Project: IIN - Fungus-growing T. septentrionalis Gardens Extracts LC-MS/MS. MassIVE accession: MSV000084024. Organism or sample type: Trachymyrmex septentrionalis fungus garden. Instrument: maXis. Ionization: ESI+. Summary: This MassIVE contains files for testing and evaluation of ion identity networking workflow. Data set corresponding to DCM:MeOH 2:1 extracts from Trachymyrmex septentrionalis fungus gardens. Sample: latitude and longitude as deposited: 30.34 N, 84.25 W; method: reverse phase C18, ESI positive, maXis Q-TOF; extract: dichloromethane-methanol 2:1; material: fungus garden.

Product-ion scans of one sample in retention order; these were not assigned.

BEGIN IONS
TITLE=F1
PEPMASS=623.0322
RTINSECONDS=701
165.053 11
185.016 10
306.948 10
351.956 15
371.976 10
373.966 10
455.978 12
457.981 10
475.985 12
477.993 49
540.006 100
558.009 30
620.349 11
623.036 99
END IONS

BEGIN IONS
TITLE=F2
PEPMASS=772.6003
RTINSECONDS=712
117.957 18
164.928 10
227.106 10
499.742 15
633.008 10
667.248 13
704.616 100
705.629 30
706.605 13
714.538 14
726.145 18
726.561 12
770.317 23
771.092 10
END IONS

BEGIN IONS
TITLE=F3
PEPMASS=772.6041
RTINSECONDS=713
132.984 13
195.002 24
257.102 9
360.262 12
460.216 13
469.204 14
622.129 12
662.491 16
675.973 10
704.612 100
705.610 41
709.493 14
770.103 11
770.298 12
END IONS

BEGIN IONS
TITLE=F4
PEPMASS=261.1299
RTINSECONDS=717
116.965 8
160.094 5
174.858 9
220.083 10
249.219 8
261.129 100
END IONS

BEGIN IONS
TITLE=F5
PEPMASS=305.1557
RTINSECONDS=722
158.964 10
189.103 10
221.173 19
245.228 9
249.103 11
259.937 14
262.207 15
303.189 10
305.154 100
END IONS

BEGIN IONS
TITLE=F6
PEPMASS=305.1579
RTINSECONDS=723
196.980 10
303.128 21
305.155 100
END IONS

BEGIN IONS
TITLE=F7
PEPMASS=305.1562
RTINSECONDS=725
150.107 6
252.157 4
263.031 4
305.157 100
END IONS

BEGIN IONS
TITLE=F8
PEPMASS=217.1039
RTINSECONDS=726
95.061 12
108.068 11
133.079 8
158.984 8
192.132 11
217.107 100
END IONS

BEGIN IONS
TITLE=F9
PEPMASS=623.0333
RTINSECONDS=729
290.926 8
311.944 9
331.948 10
352.941 9
393.971 38
413.981 21
415.974 17
455.983 19
475.995 32
477.987 45
540.009 96
541.009 25
558.018 33
623.036 100
END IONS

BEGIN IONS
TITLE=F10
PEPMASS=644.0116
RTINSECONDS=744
183.095 11
210.870 11
220.855 11
233.888 11
244.841 15
272.951 10
284.083 13
340.809 11
354.772 11
361.825 10
395.894 12
421.239 10
432.788 12
644.010 100
END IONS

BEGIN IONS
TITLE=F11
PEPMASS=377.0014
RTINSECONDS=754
115.960 100
129.937 15
133.966 21
138.985 16
174.902 20
218.875 16
221.878 14
222.901 22
228.962 17
252.890 15
268.945 15
278.811 17
335.179 22
337.185 18
END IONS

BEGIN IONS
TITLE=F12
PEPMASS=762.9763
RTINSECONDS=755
405.870 8
456.657 9
540.006 27
602.024 44
603.018 10
677.964 100
678.968 21
695.973 35
721.895 20
721.956 90
722.934 12
737.972 8
739.973 23
740.962 13
END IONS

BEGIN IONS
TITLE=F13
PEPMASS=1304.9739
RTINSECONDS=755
323.910 5
493.776 5
622.032 16
683.953 15
684.955 8
701.965 100
702.960 20
703.957 52
711.958 51
713.950 18
714.953 7
729.939 5
852.915 7
1304.969 48
END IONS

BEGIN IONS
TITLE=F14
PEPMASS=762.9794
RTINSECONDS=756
439.990 12
540.011 26
602.014 24
603.045 18
637.964 18
675.984 13
677.965 100
678.979 14
695.979 69
696.980 14
721.971 99
722.972 16
739.983 22
740.983 17
END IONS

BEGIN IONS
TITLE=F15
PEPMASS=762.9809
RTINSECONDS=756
230.889 12
520.008 12
540.013 28
582.027 9
602.027 34
603.030 12
677.968 100
678.966 22
695.978 72
705.998 9
721.950 59
722.934 9
722.964 10
739.981 29
END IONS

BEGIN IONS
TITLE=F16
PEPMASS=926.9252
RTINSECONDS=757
244.843 20
246.856 100
259.892 50
260.891 45
264.870 37
277.916 21
278.893 48
280.879 31
282.887 29
305.895 39
622.024 22
705.967 25
722.953 22
867.919 24
END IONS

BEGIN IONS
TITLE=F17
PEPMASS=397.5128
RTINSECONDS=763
115.959 100
133.968 36
256.959 12
277.963 9
285.958 9
286.970 9
298.973 10
311.950 9
316.981 15
326.983 10
328.984 12
355.958 9
373.964 10
393.970 9
END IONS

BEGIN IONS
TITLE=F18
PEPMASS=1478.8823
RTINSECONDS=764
129.052 17
305.892 15
622.020 28
705.972 15
712.920 24
721.954 100
739.955 26
803.697 20
851.903 15
857.838 32
873.865 14
875.857 25
876.855 20
1132.753 12
END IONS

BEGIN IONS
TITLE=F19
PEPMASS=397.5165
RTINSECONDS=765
113.963 5
115.957 100
131.972 8
133.968 31
156.984 6
298.967 10
308.970 7
318.968 11
328.984 6
336.988 5
348.987 6
351.963 7
373.955 8
393.968 9
END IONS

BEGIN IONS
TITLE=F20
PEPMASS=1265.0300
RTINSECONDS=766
245.083 6
246.865 8
248.902 5
593.702 5
622.044 19
623.038 5
626.616 5
644.005 100
644.989 11
729.949 6
863.284 4
886.914 4
952.234 4
981.626 4
END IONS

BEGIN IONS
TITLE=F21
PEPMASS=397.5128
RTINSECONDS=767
113.963 31
115.960 100
133.969 23
277.964 19
295.989 14
298.971 8
305.984 14
307.978 29
317.976 14
328.987 9
338.980 22
373.966 12
376.983 8
395.975 10
END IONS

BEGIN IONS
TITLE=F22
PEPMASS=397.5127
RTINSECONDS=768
113.961 18
115.956 100
131.973 7
133.967 44
167.937 7
265.964 14
277.964 15
298.966 13
307.972 13
318.973 12
326.978 9
328.975 13
331.946 14
351.957 8
END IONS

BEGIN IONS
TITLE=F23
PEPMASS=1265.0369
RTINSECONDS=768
376.838 6
510.783 6
547.829 8
614.584 6
621.998 8
622.036 11
643.918 6
644.021 100
645.021 12
660.764 7
681.568 6
798.601 6
1085.292 9
1092.329 6
END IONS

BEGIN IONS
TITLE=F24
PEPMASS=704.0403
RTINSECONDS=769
286.840 13
289.749 13
302.812 16
469.780 13
472.241 14
504.652 14
528.578 12
584.716 13
602.035 29
622.007 23
643.904 15
643.940 16
644.002 100
646.006 14
END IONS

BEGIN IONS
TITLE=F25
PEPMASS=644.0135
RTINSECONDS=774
183.016 21
228.851 21
280.967 24
290.005 17
328.995 29
347.890 27
395.956 19
456.008 26
479.988 24
541.422 18
571.681 21
602.017 100
606.003 18
622.022 18
END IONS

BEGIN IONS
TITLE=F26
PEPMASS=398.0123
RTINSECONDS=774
113.961 12
115.957 100
133.967 46
247.927 20
269.934 12
277.963 16
298.960 13
307.974 13
311.943 12
317.971 13
328.971 12
332.933 15
376.941 15
393.968 17
END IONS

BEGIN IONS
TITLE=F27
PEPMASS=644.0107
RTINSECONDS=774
168.009 6
179.991 6
235.899 7
269.938 5
270.973 9
290.992 5
417.076 5
417.851 6
449.864 7
482.736 6
517.995 9
602.022 27
622.027 6
644.007 100
END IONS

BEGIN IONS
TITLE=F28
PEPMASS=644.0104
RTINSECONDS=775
113.965 10
126.043 15
318.990 11
394.967 14
518.014 13
541.997 10
548.098 10
582.010 9
582.107 11
583.015 10
583.203 9
602.034 58
622.053 10
644.008 100
END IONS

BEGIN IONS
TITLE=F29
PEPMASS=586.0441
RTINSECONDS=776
242.859 12
288.923 15
332.932 9
367.214 13
413.982 17
433.975 8
456.004 12
475.989 19
490.737 9
493.994 8
500.963 10
558.009 100
558.968 8
586.052 16
END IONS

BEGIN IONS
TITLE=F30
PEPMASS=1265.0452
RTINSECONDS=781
140.077 7
228.904 6
544.010 6
616.632 6
622.026 15
623.019 6
644.011 100
645.016 13
646.011 11
857.369 7
882.597 5
1071.746 6
1145.611 8
1201.415 6
END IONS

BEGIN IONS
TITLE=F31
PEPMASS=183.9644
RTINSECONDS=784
96.971 11
97.938 12
97.966 100
100.926 11
113.960 35
114.965 18
115.979 9
118.944 13
126.966 21
128.942 16
131.972 15
136.951 8
142.959 16
168.124 13
END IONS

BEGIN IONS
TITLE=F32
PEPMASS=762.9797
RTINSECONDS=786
250.993 10
291.947 10
331.951 17
539.999 11
564.030 18
602.027 19
622.032 21
675.982 10
677.963 100
678.975 20
695.975 34
721.955 78
724.960 13
739.944 31
END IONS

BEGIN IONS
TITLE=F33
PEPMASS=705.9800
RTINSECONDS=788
448.751 9
540.018 12
580.694 11
582.007 10
602.006 33
614.692 9
622.029 27
643.947 15
644.007 100
644.063 17
645.007 11
684.036 14
686.992 10
705.976 50
END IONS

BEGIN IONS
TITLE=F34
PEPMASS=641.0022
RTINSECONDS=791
319.984 12
321.916 17
399.788 14
495.285 12
540.035 17
543.919 15
601.898 12
601.932 13
602.024 100
603.024 15
603.056 18
616.804 19
631.012 19
END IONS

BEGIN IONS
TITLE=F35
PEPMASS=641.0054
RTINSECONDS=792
229.925 15
270.982 13
329.982 13
449.436 11
455.982 12
552.773 8
562.012 12
582.011 20
582.974 16
583.019 9
602.036 100
602.179 13
603.029 8
638.005 8
END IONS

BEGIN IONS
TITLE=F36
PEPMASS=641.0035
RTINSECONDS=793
319.188 12
351.802 11
445.746 16
467.681 13
488.778 13
518.018 13
542.008 11
555.791 14
562.015 11
568.934 11
582.014 29
602.035 100
603.017 12
641.009 34
END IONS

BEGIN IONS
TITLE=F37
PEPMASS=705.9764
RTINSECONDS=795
425.727 6
480.669 6
481.770 6
508.683 7
528.057 9
540.024 13
555.699 10
599.982 9
602.022 36
622.028 12
644.017 100
685.994 9
686.974 6
705.979 39
END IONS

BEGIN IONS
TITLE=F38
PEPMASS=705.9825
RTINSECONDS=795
288.923 10
312.902 12
484.528 9
489.957 9
579.936 12
602.028 75
622.021 19
638.005 18
643.917 11
644.004 100
648.598 9
659.983 11
685.905 14
685.973 15
END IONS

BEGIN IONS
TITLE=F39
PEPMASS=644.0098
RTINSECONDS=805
320.834 12
408.806 11
455.994 14
526.386 11
543.064 12
562.012 9
581.993 18
602.005 35
602.071 18
603.030 10
620.980 11
622.028 14
639.948 12
644.011 100
END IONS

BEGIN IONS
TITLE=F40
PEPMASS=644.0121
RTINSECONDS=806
254.932 12
332.991 13
354.990 11
392.823 16
486.914 13
538.002 11
541.994 19
582.026 31
583.016 13
597.975 13
602.028 100
603.016 16
637.975 12
644.014 100
END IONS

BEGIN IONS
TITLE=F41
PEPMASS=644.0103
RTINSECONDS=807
258.970 10
330.999 10
332.953 14
378.259 7
392.429 13
436.851 9
458.010 10
517.998 9
540.979 8
602.016 78
603.010 19
603.074 11
619.959 11
644.003 100
END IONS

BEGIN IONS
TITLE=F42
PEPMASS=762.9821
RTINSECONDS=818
140.069 22
330.012 18
475.992 18
477.982 20
520.009 19
539.996 21
602.042 20
677.964 100
678.961 20
695.973 50
705.981 22
706.981 20
721.960 41
739.967 39
END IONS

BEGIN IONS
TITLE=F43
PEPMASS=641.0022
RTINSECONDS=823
246.893 9
327.884 11
434.855 9
517.953 7
519.991 15
520.719 6
540.046 19
549.699 7
580.723 9
582.004 6
582.033 10
602.027 100
603.041 27
604.017 9
END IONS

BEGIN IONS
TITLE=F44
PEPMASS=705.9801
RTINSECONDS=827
353.956 9
377.795 8
490.011 11
501.801 8
503.302 9
552.872 9
602.031 41
622.041 18
640.000 9
644.011 59
645.016 14
646.028 10
665.999 12
705.980 100
END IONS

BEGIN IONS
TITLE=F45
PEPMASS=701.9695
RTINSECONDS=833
318.797 7
367.135 7
428.877 9
602.026 34
602.066 17
604.105 14
622.013 9
622.067 8
632.167 6
639.959 9
644.012 100
645.053 10
665.908 9
685.977 11
END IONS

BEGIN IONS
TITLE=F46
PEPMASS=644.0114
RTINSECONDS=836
212.912 9
279.981 11
312.961 8
475.985 12
522.013 11
539.998 15
582.006 12
602.013 46
602.098 9
603.029 13
619.961 16
640.956 9
641.002 19
644.005 100
END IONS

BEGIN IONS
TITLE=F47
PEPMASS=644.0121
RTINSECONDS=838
248.916 8
248.975 11
251.012 6
259.236 8
291.947 9
371.966 7
458.000 12
518.022 20
582.010 13
601.981 7
602.032 37
639.975 7
641.017 7
644.012 100
END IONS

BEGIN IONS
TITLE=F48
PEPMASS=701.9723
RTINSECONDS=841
155.013 18
471.904 14
563.162 12
602.018 63
622.017 10
629.935 12
641.652 9
643.858 9
644.018 100
644.095 13
645.017 11
646.021 9
665.967 11
685.961 17
END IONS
